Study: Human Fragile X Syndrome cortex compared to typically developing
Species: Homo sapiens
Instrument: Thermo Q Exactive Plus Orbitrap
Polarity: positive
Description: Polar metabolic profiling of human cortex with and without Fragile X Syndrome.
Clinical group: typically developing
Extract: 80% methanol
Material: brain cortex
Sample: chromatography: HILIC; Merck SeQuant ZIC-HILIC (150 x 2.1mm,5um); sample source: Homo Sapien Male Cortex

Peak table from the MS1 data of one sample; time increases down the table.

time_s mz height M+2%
558 593.906 9.0e4 -
558 172.116 8.9e4 -
558 241.155 7.5e4 -
558 257.074 6.5e4 -
558 630.070 5.6e4 -
559 126.103 5.5e5 -
559 250.051 2.0e5 -
559 365.105 1.2e5 -
559 212.086 1.2e5 -
559 214.015 1.2e5 -
559 125.038 9.1e4 -
561 303.177 1.4e5 -
561 300.059 8.6e4 -
562 617.948 3.7e5 -
562 260.053 3.0e5 -
562 347.229 2.1e5 -
562 284.085 1.8e5 -
562 664.808 1.4e5 -
562 182.030 8.5e4 -
564 263.013 5.2e5 -
564 159.149 4.3e5 -
564 275.171 2.8e5 -
564 261.156 2.6e5 -
564 363.187 1.7e5 -
564 278.987 1.6e5 -
564 213.048 1.4e5 -
564 282.035 1.2e5 -
564 288.119 1.1e5 -
564 499.116 6.7e4 -
565 204.134 2.0e5 -
565 262.151 1.7e5 -
565 234.145 1.6e5 -
565 343.012 7.8e4 -
565 289.162 6.0e4 -
565 131.163 5.6e4 -
566 262.103 5.3e5 -
566 712.363 1.9e5 -
566 305.145 1.5e5 -
566 766.544 1.0e5 -
566 145.134 1.0e5 -
566 185.990 9.4e4 -
566 259.129 8.0e4 -
566 383.105 6.2e4 -
568 137.046 3.3e5 -
568 215.154 3.1e5 -
568 175.083 2.6e5 -
568 180.087 2.6e5 -
568 176.067 2.5e5 -
568 220.004 1.6e5 -
568 291.130 1.6e5 -
568 148.071 1.5e5 -
568 305.027 1.4e5 -
568 830.590 1.0e5 -
568 205.022 8.4e4 -
568 183.186 8.1e4 -
568 72.045 7.1e4 -
568 142.123 6.7e4 -
568 245.077 5.8e4 -
568 178.036 5.6e4 -
568 143.118 5.6e4 -
569 164.008 4.0e5 -
569 191.066 3.0e5 -
569 664.674 1.7e5 -
569 285.021 1.1e5 -
569 120.966 1.1e5 -
569 151.983 8.9e4 -
569 255.064 8.2e4 -
569 146.081 8.1e4 -
569 118.123 7.5e4 -
569 321.952 7.0e4 -
569 101.108 4.6e4 -
571 116.107 1.5e5 -
571 349.054 8.8e4 -
571 173.129 7.2e4 -
572 187.071 2.9e5 -
572 292.114 1.5e5 -
572 330.129 1.4e5 -
572 422.978 9.8e4 -
572 401.918 6.9e4 -
572 133.101 6.6e4 -
572 116.062 5.5e4 -
574 235.092 4.6e5 -
574 270.064 3.7e5 -
574 283.045 3.4e5 -
574 299.970 1.6e5 -
574 284.197 1.4e5 -
574 259.092 8.1e4 -
574 193.134 6.8e4 -
574 266.080 6.3e4 -
574 335.064 6.1e4 -
574 213.094 5.8e4 -
574 309.111 5.4e4 -
575 232.140 1.3e5 -
575 206.066 9.0e4 -
575 120.089 6.6e4 -
575 310.087 6.6e4 -
577 230.102 2.8e5 -
577 293.098 9.6e4 -
577 712.436 5.5e4 -
578 384.150 4.0e5 -
578 711.864 1.8e5 -
578 379.936 1.2e5 -
578 124.059 1.2e5 -
578 502.945 1.1e5 -
578 261.037 1.0e5 -
578 830.671 6.7e4 -
578 125.071 6.3e4 -
578 277.096 5.8e4 -
580 344.085 2.5e5 -
580 711.791 1.0e5 -
580 338.076 1.0e5 -
580 481.884 9.1e4 -
580 150.058 7.3e4 -
580 212.106 6.0e4 -
580 203.066 5.5e4 -
580 161.096 5.3e4 -
581 459.902 2.3e5 -
581 186.076 7.3e4 -
581 268.102 7.1e4 -
581 278.098 5.5e4 -
581 319.161 5.3e4 -
582 621.319 6.9e5 -
582 176.961 5.3e5 -
582 336.894 2.9e5 -
582 256.928 2.4e5 -
582 217.082 1.2e5 -
582 158.951 9.1e4 -
582 551.288 8.4e4 -
582 296.043 6.3e4 -
582 244.093 5.7e4 -
582 156.102 5.4e4 -
584 209.059 6.8e5 -
584 233.149 6.1e5 -
584 221.077 4.3e5 -
584 416.860 4.0e5 -
584 146.980 3.2e5 -
584 219.134 2.2e5 -
584 203.007 2.1e5 -
584 144.102 1.4e5 -
584 105.954 6.4e4 -
584 177.958 6.4e4 -
584 161.128 6.3e4 -
584 357.933 5.9e4 -
584 179.991 5.8e4 -
584 72.045 5.2e4 -
585 248.088 2.9e5 -
585 120.012 1.0e5 -
585 114.128 7.4e4 -
585 178.035 7.1e4 -
585 271.068 4.8e4 -
587 438.842 1.2e5 -
587 306.095 1.1e5 -
587 161.980 1.0e5 -
587 226.107 6.4e4 -
587 660.913 6.2e4 -
588 621.193 6.3e5 -
588 290.146 5.2e5 -
588 711.935 2.9e5 -
588 621.819 2.9e5 -
588 131.118 2.7e5 -
588 638.927 1.6e5 -
588 109.029 1.2e5 -
588 284.961 6.8e4 -
588 358.876 6.3e4 -
590 267.064 5.7e5 -
590 262.139 2.3e5 -
590 278.994 2.0e5 -
590 766.929 1.4e5 -
590 380.131 1.3e5 -
591 621.569 4.9e5 -
591 710.506 2.7e5 -
591 710.649 2.5e5 -
591 447.067 1.8e5 -
591 171.138 8.7e4 -
593 260.197 7.1e5 -
593 216.087 7.0e5 -
593 709.791 6.8e5 -
593 621.443 6.5e5 -
593 245.056 5.3e5 -
593 710.363 4.8e5 -
593 828.589 1.7e5 -
593 224.073 1.4e5 -
593 128.107 7.1e4 -
593 89.060 7.0e4 -
594 621.067 2.7e5 -
594 273.037 1.4e5 -
594 223.086 1.2e5 -
594 237.090 8.4e4 -
595 710.220 7.4e5 -
595 324.059 2.4e5 -
595 246.181 1.1e5 -
595 679.209 8.8e4 -
595 205.086 8.2e4 -
595 373.322 7.8e4 -
597 827.920 2.5e5 -
597 237.016 1.5e5 -
598 120.081 2.6e5 -
598 152.071 1.8e5 -
598 359.084 1.3e5 -
600 709.647 3.5e5 -
600 219.005 2.2e5 -
600 508.002 1.9e5 -
601 276.155 3.7e5 -
601 122.027 3.5e5 -
601 191.066 3.1e5 -
601 428.079 2.4e5 -
601 346.124 1.5e5 -
601 187.071 1.3e5 -
601 323.090 1.1e5 -
602 205.082 5.8e5 -
602 828.087 4.5e5 -
602 304.161 3.5e5 -
602 158.027 3.0e5 -
602 198.097 1.8e5 -
602 414.884 1.4e5 -
602 151.096 1.3e5 -
604 301.017 1.8e5 -
604 244.079 1.5e5 -
605 215.154 6.0e5 -
605 185.111 5.4e5 -
605 828.254 4.1e5 -
605 309.094 2.9e5 -
605 398.993 1.7e5 -
605 334.124 1.5e5 -
607 274.014 6.1e5 -
607 234.077 3.0e5 -
607 148.097 2.8e5 -
607 828.421 2.3e5 -
607 344.057 1.9e5 -
607 383.103 1.7e5 -
607 400.145 1.6e5 -
607 281.030 1.6e5 -
608 104.125 4.1e5 -
608 104.091 3.5e5 -
608 244.066 3.5e5 -
608 295.996 1.4e5 -
610 104.127 3.2e5 -
610 744.078 9.5e4 -
611 205.118 3.9e5 -
611 152.057 2.9e5 -
612 291.130 6.0e5 -
612 239.149 1.5e5 -
612 319.113 1.3e5 -
612 97.076 1.2e5 -
614 185.111 6.2e5 -
614 621.443 4.4e5 -
615 428.098 5.1e5 -
615 265.111 4.4e5 -
617 621.193 4.3e5 -
617 212.090 1.7e5 -
617 89.060 1.1e5 -
618 258.110 2.1e5 -
618 131.053 2.1e5 -
618 269.076 1.8e5 -
618 352.117 1.7e5 -
618 711.933 1.2e5 -
618 100.076 1.2e5 -
618 269.211 1.2e5 -
618 205.086 9.6e4 -
620 710.220 5.4e5 -
620 709.934 5.1e5 -
620 388.342 1.7e5 -
620 617.946 1.7e5 -
620 408.161 1.6e5 -
620 127.039 1.2e5 -
620 280.162 1.1e5 -
620 471.084 1.1e5 -
621 287.087 5.6e5 -
621 429.090 3.0e5 -
621 122.071 2.7e5 -
621 621.693 2.4e5 -
621 298.052 2.0e5 -
621 141.139 1.7e5 -
621 621.068 1.2e5 -
621 144.048 1.2e5 -
621 225.016 1.1e5 -
621 128.071 1.0e5 -
621 210.197 1.0e5 -
621 465.051 9.7e4 -
621 373.322 8.5e4 -
622 158.045 2.9e5 -
622 710.506 2.2e5 -
622 130.086 2.0e5 -
622 283.019 1.9e5 -
622 136.039 7.7e4 -
624 449.077 5.7e5 -
624 621.318 3.8e5 -
624 241.082 1.4e5 -
624 182.084 1.2e5 -
624 322.090 1.2e5 -
624 132.089 8.5e4 -
625 242.642 3.5e5 -
625 120.089 8.4e4 -
627 212.091 1.3e5 -
627 171.138 1.0e5 -
627 370.073 8.9e4 -
628 184.181 1.3e5 -
628 172.170 8.2e4 -
628 171.100 7.9e4 -
630 131.118 1.1e5 -
630 299.085 8.6e4 -
630 94.066 6.4e4 -
631 290.146 1.3e5 -
631 125.038 1.2e5 -
631 262.139 9.7e4 -
631 300.192 9.1e4 -
631 313.064 7.9e4 -
633 291.082 1.4e5 -
633 352.135 1.1e5 -
633 710.792 9.9e4 -
633 144.066 9.7e4 -
633 144.138 8.7e4 -
633 374.155 8.4e4 -
633 114.128 7.5e4 -
633 158.129 7.0e4 -
634 262.092 3.7e5 -
634 188.176 2.2e5 -
634 712.006 2.2e5 -
634 172.108 1.0e5 -
634 212.085 7.5e4 -
634 158.165 7.1e4 -
634 828.757 6.6e4 -
634 212.087 6.4e4 -
634 279.983 6.0e4 -
635 194.085 1.9e5 -
635 432.368 1.4e5 -
635 276.155 1.3e5 -
635 204.147 1.2e5 -
635 89.071 7.1e4 -
637 304.161 1.3e5 -
637 95.086 6.1e4 -
637 203.160 5.5e4 -
637 111.056 5.0e4 -
638 142.948 2.0e5 -
638 200.184 1.4e5 -
638 140.037 9.1e4 -
638 182.006 8.4e4 -
640 134.118 9.4e4 -
640 159.157 5.3e4 -
641 177.123 1.8e5 -
641 712.221 1.3e5 -
641 115.070 1.2e5 -
641 107.071 7.2e4 -
643 261.037 4.5e5 -
643 142.086 5.1e4 -
643 330.073 4.7e4 -
644 213.094 6.0e4 -
644 129.066 5.2e4 -
646 129.102 1.4e5 -
646 225.131 1.4e5 -
646 182.165 8.3e4 -
646 143.118 5.1e4 -
646 118.091 4.4e4 -
647 122.089 3.6e5 -
647 635.142 1.2e5 -
647 250.051 8.5e4 -
647 122.591 6.5e4 -
647 241.180 5.6e4 -
647 316.284 5.6e4 -
647 193.122 5.5e4 -
649 260.197 4.3e5 -
649 307.083 2.8e5 -
649 232.165 8.9e4 -
649 158.083 7.6e4 -
649 271.143 7.6e4 -
649 248.076 6.4e4 -
649 279.101 6.3e4 -
649 125.107 5.4e4 -
649 156.138 4.3e4 -
650 76.076 5.2e5 -
650 613.159 4.7e5 -
650 146.165 3.2e5 -
650 238.038 2.6e5 -
650 152.071 8.7e4 -
652 301.043 7.3e4 -
652 143.154 6.6e4 -
653 203.223 3.4e5 -
653 285.069 2.0e5 -
653 259.092 1.6e5 -
653 114.111 1.4e5 -
653 190.107 1.4e5 -
653 129.139 1.2e5 -
653 673.743 8.8e4 -
653 161.980 7.7e4 -
653 220.925 7.4e4 -
653 142.123 5.4e4 -
653 191.139 5.1e4 -
653 159.157 4.9e4 -
653 136.084 4.6e4 -
653 139.050 4.0e4 -
654 673.590 8.6e4 -
654 714.642 7.4e4 -
654 114.055 5.3e4 -
654 201.973 3.9e4 -
656 263.087 6.8e5 -
656 188.116 1.2e5 -
656 98.097 1.1e5 -
656 172.116 9.5e4 -
656 169.097 6.1e4 -
656 81.045 5.1e4 -
